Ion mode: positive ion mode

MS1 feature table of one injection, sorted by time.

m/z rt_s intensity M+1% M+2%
565.507 984 4.2e1 - -
677.607 984 2.7e1 - -
612.523 984 2.6e1 - -
100.512 984 2.4e1 - -
625.155 984 7.7e1 - -
579.527 984 4.3e1 - -
690.636 984 3.9e1 - -
617.094 984 3.8e1 - -
631.547 984 3.4e1 - -
684.590 984 2.6e1 - -
718.644 984 2.2e1 - -
511.470 984 2.2e1 - -
185.114 984 1.8e1 - -
497.460 984 1.5e1 - -
638.168 985 7.4e1 59 -
664.619 985 5.6e1 - -
643.244 985 4.3e1 - -
680.636 985 3.8e1 - -
534.467 985 3.8e1 - -
569.548 985 3.1e1 - -
140.998 985 1.9e1 - -
484.445 985 1.9e1 - -
641.188 985 1.5e1 - -
470.443 985 1.5e1 - -
636.587 985 8.2e1 - -
648.596 985 6.7e1 - -
658.581 985 4.4e1 - -
603.514 985 3.7e1 - -
623.583 985 3.5e1 - -
537.484 985 2.9e1 - -
535.472 985 2.8e1 - -
506.436 985 2.1e1 - -
594.557 986 8.3e1 - -
638.603 986 6.2e1 - -
793.497 986 5.1e1 - -
567.523 986 5.1e1 - -
614.138 986 4.3e1 - -
663.614 986 3.6e1 - -
522.466 986 3.5e1 - -
441.293 986 3.1e1 - -
143.960 986 2.5e1 - -
599.484 986 2.8e1 - -
726.647 986 1.6e1 - -
620.559 987 7.4e1 - -
536.474 987 5.0e1 - -
605.542 987 5.0e1 - -
510.478 987 4.1e1 - -
215.121 987 3.5e1 - -
184.984 987 2.6e1 - -
547.452 987 1.9e1 - -
660.588 987 4.9e1 - -
548.472 987 4.5e1 - -
526.501 987 4.1e1 - -
551.494 987 3.5e1 - -
649.600 987 3.1e1 - -
654.168 987 1.6e1 - -
608.563 988 8.2e1 - -
650.606 988 6.0e1 - -
549.483 988 3.2e1 - -
597.575 988 3.0e1 - -
677.597 988 3.0e1 - -
712.614 988 2.0e1 - -
557.450 988 2.0e1 - -
813.449 988 7.7e1 - -
593.528 988 5.1e1 - -
540.509 988 5.1e1 - -
624.593 988 5.0e1 - -
633.561 988 4.8e1 - -
533.441 988 2.8e1 - -
643.539 988 2.7e1 - -
632.554 989 6.3e1 - -
616.525 989 5.1e1 - -
565.515 989 4.3e1 - -
651.600 989 4.2e1 - -
629.527 989 3.5e1 - -
146.981 989 3.5e1 - -
694.629 989 3.2e1 - -
600.498 989 3.2e1 - -
661.596 989 2.3e1 - -
636.596 989 5.9e1 - -
574.486 989 4.8e1 - -
644.559 989 4.7e1 - -
554.527 990 5.7e1 - -
520.449 990 3.0e1 - -
182.189 990 2.9e1 - -
696.578 990 2.3e1 - -
701.521 990 1.8e1 - -
143.960 990 1.7e1 - -
518.403 990 1.6e1 - -
678.629 990 4.2e1 - -
702.616 990 3.2e1 - -
586.490 990 3.2e1 - -
545.443 990 1.6e1 - -
589.503 991 3.5e1 - -
570.551 991 3.2e1 - -
496.456 991 3.1e1 - -
642.549 991 3.0e1 - -
555.523 991 2.4e1 - -
584.567 991 2.3e1 - -
742.665 991 1.5e1 - -
605.532 991 5.4e1 - -
656.545 991 5.2e1 - -
652.599 991 5.0e1 - -
676.618 991 4.7e1 - -
562.495 991 4.6e1 - -
579.519 991 4.4e1 - -
672.583 991 4.4e1 - -
661.437 991 3.2e1 - -
720.683 991 2.5e1 - -
521.445 991 2.3e1 - -
628.523 992 4.5e1 - -
273.157 992 3.8e1 - -
666.620 992 3.5e1 - -
929.507 992 3.3e1 - -
693.656 992 2.3e1 - -
695.594 992 1.7e1 - -
658.579 992 5.1e1 - -
664.604 992 4.4e1 - -
229.131 992 3.2e1 - -
158.963 992 3.1e1 - -
670.576 992 2.9e1 - -
507.431 992 2.0e1 - -
592.531 993 7.8e1 - -
646.578 993 5.1e1 - -
510.468 993 3.3e1 - -
146.982 993 3.2e1 - -
539.489 993 3.1e1 - -
535.452 993 3.1e1 - -
430.891 993 1.5e1 - -
606.554 993 7.6e1 - -
634.575 993 7.1e1 - -
524.478 993 5.3e1 - -
690.622 993 3.6e1 - -
617.406 993 3.0e1 - -
393.278 993 1.7e1 - -
566.525 994 7.1e1 - -
630.551 994 5.6e1 - -
666.636 994 3.9e1 - -
603.516 994 3.5e1 - -
575.489 994 3.4e1 - -
265.953 994 3.3e1 - -
569.546 994 3.1e1 - -
491.392 994 1.7e1 - -
636.579 994 6.2e1 - -
632.564 994 6.0e1 - -
602.518 994 5.4e1 - -
554.518 994 5.2e1 - -
522.462 994 3.7e1 - -
565.504 994 3.5e1 - -
744.677 994 2.0e1 - -
100.512 994 1.5e1 - -
618.544 995 6.8e1 - -
581.540 995 4.8e1 - -
656.562 995 3.7e1 - -
129.995 995 3.0e1 - -
668.565 995 3.7e1 - -
551.483 995 3.1e1 - -
575.497 995 2.7e1 - -
182.190 995 2.7e1 - -
590.524 996 5.8e1 - -
660.589 996 5.8e1 - -
229.137 996 4.0e1 - -
629.511 996 2.6e1 - -
533.438 996 2.2e1 - -
484.452 996 1.7e1 - -
532.456 996 1.7e1 - -
564.511 997 6.2e1 - -
644.550 997 4.9e1 - -
605.537 997 4.3e1 - -
688.611 997 4.2e1 - -
514.509 997 1.7e1 - -
604.527 997 6.0e1 - -
678.630 997 5.7e1 - -
616.532 997 5.5e1 - -
623.585 997 3.9e1 - -
215.125 997 2.6e1 - -
587.488 997 2.4e1 - -
568.537 998 6.8e1 - -
630.542 998 4.4e1 - -
524.484 998 4.3e1 - -
536.480 998 3.9e1 - -
496.448 998 2.7e1 - -
556.545 998 2.4e1 - -
673.586 998 2.3e1 - -
539.500 998 2.2e1 - -
500.484 998 1.7e1 - -
606.550 998 8.4e1 - -
554.530 998 5.1e1 - -
522.470 998 3.4e1 - -
111.020 998 3.4e1 - -
512.479 998 2.5e1 - -
558.461 998 2.1e1 - -
758.680 998 1.6e1 - -
186.146 998 1.6e1 - -
620.568 999 7.5e1 - -
680.632 999 3.7e1 - -
686.625 999 2.3e1 - -
102.096 999 2.1e1 - -
562.495 999 4.8e1 - -
591.516 999 3.7e1 - -
